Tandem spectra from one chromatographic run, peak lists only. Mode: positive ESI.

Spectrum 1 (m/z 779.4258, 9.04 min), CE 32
strong (>30%): 409.190
medium (5-30%): 391.179 347.152 373.168 329.142 355.157

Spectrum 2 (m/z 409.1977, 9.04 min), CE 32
strong (>30%): 391.179 347.153 373.168 355.158 329.142
medium (5-30%): 311.131 337.147 365.163 229.090
weak (<5%): 221.086

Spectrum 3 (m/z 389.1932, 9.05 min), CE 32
strong (>30%): 389.193
weak (<5%): 371.187

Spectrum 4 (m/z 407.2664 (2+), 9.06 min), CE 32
strong (>30%): 389.149 363.126 345.116 371.133
medium (5-30%): 81.070 299.198 99.080 327.106 353.121 461.305

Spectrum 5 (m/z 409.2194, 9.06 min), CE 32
strong (>30%): 391.179 347.153 355.158 373.168
medium (5-30%): 329.141 311.134 337.148 365.163 229.091
weak (<5%): 221.087

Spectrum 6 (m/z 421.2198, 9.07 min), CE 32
strong (>30%): 403.117
medium (5-30%): 385.109 263.039 403.214 281.050 329.089 72.937 277.056 86.096
weak (<5%): 209.098

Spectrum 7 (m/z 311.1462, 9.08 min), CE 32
strong (>30%): 311.146
medium (5-30%): 296.917 208.882 293.143 218.870 284.879 265.146 85.028 96.938 176.984

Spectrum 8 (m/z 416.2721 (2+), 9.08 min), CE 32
strong (>30%): 81.070 299.206 380.254 461.305 99.081 348.742 371.249 819.504 116.825 133.819

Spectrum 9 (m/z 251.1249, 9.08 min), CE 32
strong (>30%): 251.128 206.980 223.013 188.970 236.990
medium (5-30%): 241.024 218.980 224.992 205.005 174.957

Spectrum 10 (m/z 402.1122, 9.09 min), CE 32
strong (>30%): 120.057 136.076 402.111 302.780
medium (5-30%): 80.008 165.053

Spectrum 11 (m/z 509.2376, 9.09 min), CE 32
strong (>30%): 509.234
medium (5-30%): 114.103 201.124 84.081 86.095 406.300 149.039 373.191 301.805 499.186

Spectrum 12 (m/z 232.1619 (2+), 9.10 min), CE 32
strong (>30%): 183.912 223.157 143.070 201.045 224.165 173.049 219.028 217.955 85.029
medium (5-30%): 173.113

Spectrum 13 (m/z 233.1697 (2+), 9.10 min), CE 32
strong (>30%): 224.164 210.167
medium (5-30%): 224.666 215.159 201.046 167.112 84.081 173.048 210.669 153.115

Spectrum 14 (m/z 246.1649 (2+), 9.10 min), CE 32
strong (>30%): 237.160 183.912
medium (5-30%): 246.166 237.661 180.108 217.954 228.155 213.959 199.943 114.103

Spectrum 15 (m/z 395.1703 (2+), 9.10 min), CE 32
strong (>30%): 136.076
medium (5-30%): 377.231 337.657 626.271 329.142 313.636 107.049 273.135 91.054 119.049

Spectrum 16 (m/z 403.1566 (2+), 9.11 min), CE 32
strong (>30%): 403.156 136.076 182.080 88.039 165.054
medium (5-30%): 120.056 380.159 385.115 72.080 336.638

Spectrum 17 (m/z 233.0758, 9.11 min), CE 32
strong (>30%): 224.164 210.167
medium (5-30%): 215.159 233.076 167.112 84.081 201.046 173.049 201.161 153.114

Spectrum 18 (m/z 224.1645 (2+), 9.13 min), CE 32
strong (>30%): 226.043
medium (5-30%): 215.160 227.042 167.113 228.023 210.167 149.962 208.035
weak (<5%): 195.914 215.661

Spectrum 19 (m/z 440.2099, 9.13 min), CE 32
strong (>30%): 422.199 440.208
medium (5-30%): 404.191 315.195 228.068 297.186 215.062 240.067
weak (<5%): 314.136 338.134

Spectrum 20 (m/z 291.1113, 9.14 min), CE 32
strong (>30%): 218.868 245.069 220.886
medium (5-30%): 208.885 202.875 227.059 219.874 72.938 276.944 263.083

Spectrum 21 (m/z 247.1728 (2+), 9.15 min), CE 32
strong (>30%): 238.168 224.170
medium (5-30%): 238.669 247.173 229.162 215.165 167.118 114.103 181.115 224.673

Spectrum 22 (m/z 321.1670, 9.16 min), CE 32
strong (>30%): 321.167
medium (5-30%): 303.156 204.075 203.071
weak (<5%): 303.223 267.135 285.146 259.125 290.119

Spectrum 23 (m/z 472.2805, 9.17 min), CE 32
strong (>30%): 428.289 472.273
medium (5-30%): 328.200 200.119 188.118 201.127 202.133 110.072 410.268 108.080

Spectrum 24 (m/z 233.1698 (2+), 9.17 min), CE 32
strong (>30%): 201.046 173.049 219.023
medium (5-30%): 155.038 205.012 84.960 191.057 215.159 99.081 189.018

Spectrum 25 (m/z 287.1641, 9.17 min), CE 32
strong (>30%): 287.162 269.153
medium (5-30%): 241.159 131.086 117.070 143.085 129.070 259.169 173.096 145.101

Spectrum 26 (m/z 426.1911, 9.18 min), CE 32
strong (>30%): 394.165 412.176
medium (5-30%): 301.143 253.086 271.096 140.002 319.155 426.185 329.136 283.133

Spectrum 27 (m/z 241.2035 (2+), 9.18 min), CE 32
strong (>30%): 58.065 342.264 241.205 123.117
medium (5-30%): 81.070 183.912 343.267 140.143 143.086 95.086

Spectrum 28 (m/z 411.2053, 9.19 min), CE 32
strong (>30%): 411.203 393.191 349.169 375.182
medium (5-30%): 357.175 331.157 397.199 298.055 295.092 366.130

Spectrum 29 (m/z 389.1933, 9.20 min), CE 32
strong (>30%): 389.194
weak (<5%): 371.186

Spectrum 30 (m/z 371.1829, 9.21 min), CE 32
strong (>30%): 371.183

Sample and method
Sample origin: Homo sapiens
Acquired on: Thermo Q Exactive HF-X Orbitrap
Preparation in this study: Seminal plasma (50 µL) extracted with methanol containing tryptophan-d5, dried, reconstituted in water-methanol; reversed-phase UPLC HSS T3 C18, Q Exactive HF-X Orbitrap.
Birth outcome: Not-live birth
Material: seminal plasma
Clinical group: normal semen quality
Sample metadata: seminal quality: NSQ; chromatography: Reversed phase; Acquity UPLC HSS T3 C18 (100 x 2.1mm, 1.8um)
Study: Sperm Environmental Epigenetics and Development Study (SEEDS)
